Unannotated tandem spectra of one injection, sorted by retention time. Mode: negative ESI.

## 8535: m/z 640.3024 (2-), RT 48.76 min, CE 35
<pre>
617.418(100)
622.412(8)
611.549(6)
</pre>

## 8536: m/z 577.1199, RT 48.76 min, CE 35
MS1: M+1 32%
<pre>
558.354(100)
546.424(89)
559.293(38)
547.507(18)
532.286(16)
409.193(11)
517.038(10)
514.379(9)
542.421(9)
533.230(9)
461.350(9)
567.532(8)
515.320(7)
489.343(6)
234.951(6)
462.384(6)
447.363(6)
530.611(5)
</pre>

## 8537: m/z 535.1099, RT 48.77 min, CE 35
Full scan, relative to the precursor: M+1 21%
<pre>
341.147(100)
261.159(80)
517.367(34)
367.124(30)
516.230(29)
491.383(26)
359.085(19)
490.278(18)
420.171(16)
526.171(15)
435.247(12)
297.074(11)
504.402(11)
347.277(11)
173.029(10)
292.295(8)
505.338(7)
503.737(7)
</pre>

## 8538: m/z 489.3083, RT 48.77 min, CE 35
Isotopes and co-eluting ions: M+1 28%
<pre>
242.160(100)
228.167(62)
445.406(60)
164.088(34)
285.038(18)
263.179(12)
277.183(12)
372.124(6)
146.970(6)
376.177(6)
323.402(6)
471.446(6)
208.225(5)
194.217(5)
314.364(4)
</pre>

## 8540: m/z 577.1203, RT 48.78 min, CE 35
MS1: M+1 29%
<pre>
558.330(100)
546.469(90)
559.449(19)
532.474(16)
461.350(13)
547.584(9)
447.357(8)
542.241(6)
460.325(6)
567.722(6)
514.335(5)
445.453(5)
</pre>

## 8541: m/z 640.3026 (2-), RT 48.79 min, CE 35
<pre>
617.396(100)
622.431(4)
</pre>

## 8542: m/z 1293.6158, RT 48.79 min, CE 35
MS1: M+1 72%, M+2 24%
<pre>
1189.475(100)
1251.523(65)
1233.475(43)
1275.682(31)
925.402(28)
881.533(27)
1274.978(26)
1043.490(25)
1027.505(22)
967.573(14)
719.438(10)
1171.462(10)
1025.560(9)
907.476(8)
835.525(8)
1147.525(7)
1248.544(7)
763.530(6)
</pre>

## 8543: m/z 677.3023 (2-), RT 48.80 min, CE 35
<pre>
659.376(100)
654.427(79)
646.422(53)
633.481(41)
658.365(23)
647.551(20)
655.705(18)
668.784(14)
632.756(10)
448.103(10)
660.225(8)
615.293(7)
353.463(7)
642.422(6)
643.633(6)
1105.498(5)
634.456(5)
1249.476(4)
</pre>

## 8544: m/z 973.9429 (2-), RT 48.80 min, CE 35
<pre>
943.326(100)
951.998(59)
952.601(43)
1120.341(9)
956.384(8)
934.356(5)
955.415(5)
619.366(4)
1121.500(4)
</pre>

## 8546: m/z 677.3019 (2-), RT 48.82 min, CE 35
<pre>
654.392(100)
659.438(47)
647.454(18)
658.357(17)
646.461(14)
633.370(12)
632.601(6)
624.434(5)
655.941(5)
573.959(4)
</pre>

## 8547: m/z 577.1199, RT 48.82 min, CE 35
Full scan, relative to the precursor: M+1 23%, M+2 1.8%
<pre>
558.409(100)
546.432(40)
559.378(38)
516.959(34)
409.005(20)
532.360(16)
193.150(15)
383.047(12)
533.456(11)
261.173(10)
547.483(8)
235.004(7)
567.938(6)
445.274(6)
471.314(5)
472.987(5)
541.393(4)
461.424(4)
</pre>

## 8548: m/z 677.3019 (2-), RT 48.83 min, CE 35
<pre>
654.366(100)
</pre>

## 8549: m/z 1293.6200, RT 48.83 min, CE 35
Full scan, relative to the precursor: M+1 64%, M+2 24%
<pre>
1189.491(100)
1251.555(78)
925.485(45)
1233.588(42)
1275.564(40)
1027.449(22)
1274.669(19)
881.433(18)
1043.662(17)
1171.704(12)
967.568(11)
763.331(11)
1025.390(11)
719.551(9)
835.533(8)
1147.415(8)
907.365(6)
863.352(6)
</pre>

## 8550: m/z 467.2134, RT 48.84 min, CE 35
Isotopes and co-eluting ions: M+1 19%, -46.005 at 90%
<pre>
421.226(100)
423.433(27)
449.383(22)
439.291(21)
180.137(9)
431.362(8)
368.440(8)
238.809(7)
240.247(6)
381.422(6)
339.324(6)
227.207(5)
338.182(5)
365.443(5)
336.295(5)
171.158(5)
403.973(4)
297.004(4)
</pre>

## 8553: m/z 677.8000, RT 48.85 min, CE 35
<pre>
654.343(100)
</pre>

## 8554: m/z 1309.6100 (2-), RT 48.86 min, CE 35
<pre>
1205.603(100)
967.545(63)
1291.495(62)
949.448(44)
1147.645(32)
1043.663(31)
1267.653(29)
835.537(27)
925.457(23)
1187.486(19)
1249.557(19)
881.532(19)
877.447(16)
587.446(13)
673.557(13)
749.503(12)
763.494(8)
1061.590(7)
</pre>

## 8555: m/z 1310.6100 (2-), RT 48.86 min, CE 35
<pre>
1205.526(100)
967.509(96)
1206.607(83)
1292.475(71)
1291.477(69)
1147.591(63)
949.467(61)
925.518(55)
1043.564(49)
835.513(45)
1267.630(43)
968.584(36)
877.452(32)
950.426(31)
1148.645(28)
673.518(28)
749.464(26)
881.498(25)
</pre>

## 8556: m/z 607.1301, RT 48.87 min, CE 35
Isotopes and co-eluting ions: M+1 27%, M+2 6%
<pre>
588.337(100)
547.146(67)
589.347(49)
562.406(26)
413.107(25)
563.441(22)
197.052(22)
409.250(15)
577.431(14)
576.369(12)
261.085(12)
265.102(12)
545.433(12)
463.331(12)
598.198(10)
571.339(10)
491.171(9)
546.480(7)
</pre>

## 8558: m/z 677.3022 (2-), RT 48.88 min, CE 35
<pre>
654.329(100)
</pre>

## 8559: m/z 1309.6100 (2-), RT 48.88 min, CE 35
<pre>
1205.555(100)
1291.447(84)
967.461(61)
1043.529(57)
949.457(50)
1267.508(48)
1147.508(43)
925.396(32)
1249.532(29)
835.505(27)
881.573(24)
1187.693(20)
877.556(19)
673.517(16)
1025.456(15)
749.428(13)
791.570(12)
719.544(11)
</pre>

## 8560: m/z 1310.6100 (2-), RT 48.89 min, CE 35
<pre>
1988.607(100)
1205.545(74)
967.437(67)
949.409(43)
1206.624(38)
1043.534(36)
1291.533(34)
1267.590(29)
835.474(27)
968.568(25)
1147.631(24)
1268.659(24)
925.498(23)
1292.579(20)
877.522(19)
881.448(16)
950.468(16)
1148.659(16)
</pre>

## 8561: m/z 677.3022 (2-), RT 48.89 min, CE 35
<pre>
654.435(100)
</pre>

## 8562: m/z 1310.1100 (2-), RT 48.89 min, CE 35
<pre>
1205.493(100)
967.485(94)
1999.716(52)
1043.463(51)
1291.518(49)
949.388(48)
835.568(38)
1267.513(35)
1147.504(35)
925.586(28)
1187.550(24)
673.613(22)
881.545(19)
749.527(19)
541.467(16)
791.359(15)
1249.634(14)
1025.636(14)
</pre>

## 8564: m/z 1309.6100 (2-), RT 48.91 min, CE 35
<pre>
1205.532(100)
1291.630(51)
967.449(47)
949.378(39)
1043.567(39)
1267.650(23)
925.546(21)
1249.631(20)
1147.500(20)
835.615(18)
673.440(17)
1187.564(15)
587.428(12)
749.564(12)
881.594(12)
1025.409(11)
877.480(10)
791.438(10)
</pre>

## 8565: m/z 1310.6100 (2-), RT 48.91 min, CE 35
<pre>
1974.714(100)
1205.604(33)
967.459(29)
1291.433(24)
1206.638(23)
949.481(19)
1292.557(16)
1043.579(14)
835.418(12)
968.611(11)
1147.602(11)
1268.593(9)
1267.496(9)
925.441(8)
881.541(8)
1025.562(7)
673.555(7)
950.502(7)
</pre>

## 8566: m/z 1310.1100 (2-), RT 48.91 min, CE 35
<pre>
1205.508(100)
967.447(73)
949.487(71)
1291.599(69)
1147.565(56)
1043.526(47)
1267.607(39)
925.542(34)
881.544(27)
835.604(24)
587.611(21)
1187.549(17)
1249.714(17)
791.388(17)
541.562(16)
763.479(16)
877.550(16)
1025.577(15)
</pre>

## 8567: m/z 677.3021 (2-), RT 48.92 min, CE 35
<pre>
654.465(100)
</pre>

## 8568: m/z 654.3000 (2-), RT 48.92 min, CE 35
<pre>
633.434(100)
624.415(52)
552.374(46)
1105.533(10)
973.518(9)
1249.511(7)
573.333(6)
1087.508(5)
585.403(4)
636.403(4)
</pre>

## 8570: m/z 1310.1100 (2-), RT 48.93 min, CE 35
<pre>
1205.603(100)
967.422(82)
1291.578(67)
949.404(56)
1968.342(44)
1267.707(41)
1147.659(40)
1043.444(31)
925.455(27)
877.482(26)
835.533(26)
673.488(18)
1249.639(17)
881.570(16)
1187.573(16)
791.524(12)
1292.637(12)
719.411(11)
</pre>

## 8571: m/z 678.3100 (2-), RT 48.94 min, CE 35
<pre>
654.467(100)
</pre>

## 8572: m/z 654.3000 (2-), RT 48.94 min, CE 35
<pre>
633.408(100)
552.361(48)
624.348(47)
973.598(11)
1105.481(10)
1249.556(8)
636.312(6)
624.972(5)
1087.490(4)
</pre>

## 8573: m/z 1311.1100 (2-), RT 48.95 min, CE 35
<pre>
1206.526(100)
968.494(87)
1292.558(72)
1044.507(64)
950.465(59)
967.520(57)
1205.568(42)
1148.521(38)
949.438(36)
926.552(29)
1291.611(29)
1268.548(28)
1043.440(24)
836.482(24)
878.481(23)
925.581(23)
835.397(23)
1188.612(22)
</pre>

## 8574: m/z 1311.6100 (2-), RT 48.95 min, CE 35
<pre>
1206.545(100)
1292.539(76)
968.471(59)
950.484(55)
1207.579(48)
1044.510(45)
967.489(43)
1205.584(37)
949.377(32)
1268.598(31)
1148.580(27)
969.524(26)
1293.597(25)
926.505(23)
836.489(21)
1269.589(19)
1045.637(19)
1291.474(19)
</pre>

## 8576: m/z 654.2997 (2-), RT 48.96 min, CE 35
<pre>
633.433(100)
552.441(43)
624.350(40)
973.534(10)
1105.559(9)
1249.508(8)
625.007(6)
636.450(4)
</pre>

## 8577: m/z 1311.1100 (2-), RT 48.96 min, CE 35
<pre>
1206.563(100)
967.484(73)
968.507(70)
1292.549(61)
1205.502(56)
949.471(46)
1044.557(44)
1268.610(36)
1291.435(30)
1267.566(29)
925.423(26)
926.543(25)
950.435(25)
1147.560(22)
1043.428(21)
1148.531(20)
673.638(20)
749.528(20)
</pre>

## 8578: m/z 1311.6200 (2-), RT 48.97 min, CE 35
<pre>
1206.598(100)
1292.512(99)
968.497(89)
1205.671(59)
967.523(55)
950.509(52)
1207.652(51)
1268.675(49)
949.511(49)
1293.462(42)
1148.544(40)
1188.542(39)
1044.520(38)
926.472(34)
969.537(33)
836.505(32)
1250.576(32)
587.498(29)
</pre>

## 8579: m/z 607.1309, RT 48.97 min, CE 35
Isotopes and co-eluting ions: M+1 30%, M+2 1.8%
<pre>
547.003(100)
588.344(39)
413.042(37)
197.120(27)
409.093(26)
265.147(26)
589.385(19)
192.952(18)
562.352(12)
503.079(11)
576.368(11)
563.381(10)
369.123(10)
260.922(10)
431.072(10)
309.045(9)
371.088(9)
545.640(9)
</pre>

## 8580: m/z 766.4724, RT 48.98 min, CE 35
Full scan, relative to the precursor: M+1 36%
<pre>
748.433(100)
618.470(4)
</pre>

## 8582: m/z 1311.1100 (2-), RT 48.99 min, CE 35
<pre>
1206.522(100)
968.541(82)
1292.588(80)
949.422(63)
1291.691(62)
1044.469(58)
967.509(57)
1205.531(52)
950.451(46)
1148.575(37)
1188.653(35)
1268.605(34)
1147.521(33)
1043.475(29)
835.471(28)
836.465(27)
926.480(25)
1267.487(24)
</pre>

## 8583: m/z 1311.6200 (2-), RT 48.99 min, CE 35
<pre>
1206.545(100)
1292.521(86)
968.508(79)
950.459(53)
967.520(44)
1268.574(43)
1148.601(42)
1205.723(41)
1044.569(41)
1207.544(40)
1293.532(34)
949.517(33)
926.488(31)
1043.393(30)
878.508(27)
836.453(26)
1250.661(26)
969.388(26)
</pre>

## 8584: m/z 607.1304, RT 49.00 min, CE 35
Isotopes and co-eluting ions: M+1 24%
<pre>
547.089(100)
409.031(47)
412.988(41)
196.963(34)
193.007(30)
265.166(26)
588.386(18)
589.354(16)
261.112(15)
431.078(14)
562.373(13)
502.953(11)
353.210(10)
370.933(10)
309.200(8)
369.053(8)
217.064(8)
563.423(7)
</pre>

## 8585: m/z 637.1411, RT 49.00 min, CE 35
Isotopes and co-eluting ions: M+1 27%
<pre>
618.275(100)
504.318(62)
619.371(51)
592.391(42)
521.372(37)
565.280(18)
260.232(18)
606.281(18)
461.414(17)
327.336(17)
602.397(17)
570.479(12)
555.530(12)
392.368(11)
342.199(11)
546.515(10)
511.654(10)
299.159(10)
</pre>

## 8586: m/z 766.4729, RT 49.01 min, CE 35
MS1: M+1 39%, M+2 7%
<pre>
748.491(100)
618.396(5)
</pre>

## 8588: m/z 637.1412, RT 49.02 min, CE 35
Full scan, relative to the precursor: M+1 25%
<pre>
618.374(100)
619.333(30)
504.327(29)
593.571(13)
592.838(10)
575.251(7)
606.441(7)
627.330(7)
521.385(6)
462.671(6)
563.344(5)
548.206(5)
608.239(4)
</pre>

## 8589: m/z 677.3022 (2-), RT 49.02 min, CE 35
<pre>
655.343(100)
660.282(77)
634.496(34)
661.328(30)
616.298(20)
656.549(20)
648.631(14)
635.401(11)
504.366(10)
632.556(10)
564.106(9)
560.593(8)
646.460(8)
310.460(7)
669.998(7)
958.577(7)
319.330(6)
626.519(6)
</pre>

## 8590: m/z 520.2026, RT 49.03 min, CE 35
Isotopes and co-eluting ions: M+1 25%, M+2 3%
<pre>
472.272(100)
391.281(89)
476.234(54)
347.253(45)
242.186(22)
299.232(18)
343.247(17)
428.347(13)
254.098(9)
202.174(7)
501.247(6)
390.651(5)
389.039(5)
148.021(4)
</pre>

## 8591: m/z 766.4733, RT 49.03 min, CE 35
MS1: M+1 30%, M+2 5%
<pre>
748.446(100)
</pre>

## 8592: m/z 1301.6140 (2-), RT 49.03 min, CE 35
<pre>
1977.367(100)
1283.710(19)
1352.457(11)
1251.457(10)
</pre>

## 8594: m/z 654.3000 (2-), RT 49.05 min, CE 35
<pre>
633.581(100)
624.545(54)
552.518(38)
636.375(8)
1105.539(8)
973.556(7)
1249.532(5)
634.426(5)
1106.541(4)
1087.560(4)
1250.688(4)
585.365(4)
</pre>

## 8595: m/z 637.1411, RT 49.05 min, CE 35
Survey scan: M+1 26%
<pre>
618.313(100)
619.408(32)
592.399(20)
593.488(20)
504.327(13)
413.213(10)
627.632(9)
521.480(7)
536.363(7)
277.289(7)
546.237(6)
376.256(6)
374.272(6)
300.291(6)
522.199(6)
606.436(6)
507.426(5)
532.538(5)
</pre>

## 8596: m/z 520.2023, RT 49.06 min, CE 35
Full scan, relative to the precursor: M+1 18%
<pre>
391.237(100)
472.249(98)
476.376(55)
347.181(43)
343.257(24)
242.085(24)
299.225(16)
428.293(15)
254.138(14)
325.112(8)
501.373(7)
202.156(6)
148.096(6)
218.143(4)
</pre>

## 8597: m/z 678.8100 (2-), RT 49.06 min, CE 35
<pre>
660.438(100)
634.375(36)
655.352(28)
648.623(19)
669.422(12)
637.369(10)
635.329(10)
656.411(10)
662.497(9)
527.900(8)
646.391(8)
618.195(8)
590.488(7)
574.392(6)
616.422(6)
488.880(6)
647.398(6)
563.497(5)
</pre>

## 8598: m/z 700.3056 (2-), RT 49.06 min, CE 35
<pre>
682.432(100)
656.558(90)
681.638(90)
655.530(48)
670.442(38)
691.034(24)
638.341(17)
669.661(15)
668.962(14)
580.460(13)
654.827(12)
1310.824(10)
683.520(8)
391.124(8)
626.269(7)
657.518(7)
960.658(7)
637.395(7)
</pre>

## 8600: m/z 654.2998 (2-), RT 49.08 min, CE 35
<pre>
633.551(100)
552.520(46)
624.343(38)
625.004(22)
1105.545(8)
973.488(7)
1249.507(6)
636.239(6)
585.570(4)
1250.570(4)
1087.555(4)
</pre>

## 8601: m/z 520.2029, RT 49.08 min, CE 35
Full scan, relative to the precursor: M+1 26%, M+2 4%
<pre>
472.294(100)
391.289(99)
476.297(50)
347.300(36)
242.156(23)
299.208(17)
428.235(17)
343.240(14)
254.120(11)
325.223(7)
202.184(7)
501.297(5)
502.367(5)
147.955(4)
</pre>

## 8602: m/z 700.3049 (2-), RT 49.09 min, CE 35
<pre>
682.253(100)
656.504(39)
681.398(25)
655.444(22)
690.697(18)
670.589(15)
669.393(11)
637.209(9)
677.043(8)
612.319(8)
677.995(8)
683.393(6)
647.302(5)
638.082(5)
1310.650(5)
</pre>

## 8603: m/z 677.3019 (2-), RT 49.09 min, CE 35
<pre>
660.381(100)
655.301(22)
634.333(18)
669.496(17)
648.482(17)
548.829(12)
656.653(12)
332.306(11)
642.280(11)
616.419(9)
613.044(9)
646.279(8)
604.568(8)
661.256(7)
572.500(7)
618.389(7)
529.140(7)
641.147(7)
</pre>

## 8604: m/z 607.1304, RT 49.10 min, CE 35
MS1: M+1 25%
<pre>
589.382(100)
578.482(90)
590.469(56)
563.316(52)
463.414(42)
547.240(29)
434.488(28)
292.091(27)
452.164(26)
346.284(25)
571.533(22)
363.996(18)
505.427(18)
573.459(16)
478.346(13)
397.143(13)
227.191(13)
406.069(13)
</pre>

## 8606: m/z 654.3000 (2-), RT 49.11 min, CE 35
<pre>
633.540(100)
552.553(42)
624.393(40)
624.998(14)
636.273(8)
1105.594(7)
973.569(6)
573.580(5)
974.527(4)
1106.600(4)
</pre>

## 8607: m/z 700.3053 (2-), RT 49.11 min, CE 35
<pre>
682.383(100)
656.544(77)
669.830(41)
655.446(32)
683.046(27)
681.340(26)
670.548(21)
541.435(18)
570.502(14)
586.504(11)
610.473(10)
660.961(9)
644.197(8)
625.372(7)
651.487(7)
370.348(7)
521.304(7)
538.683(7)
</pre>

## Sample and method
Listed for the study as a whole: food metagenome, blank sample
MS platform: LTQ-FT (Thermo Fisher Scientific)
Sample: organism: food metagenome; food: Natto
Data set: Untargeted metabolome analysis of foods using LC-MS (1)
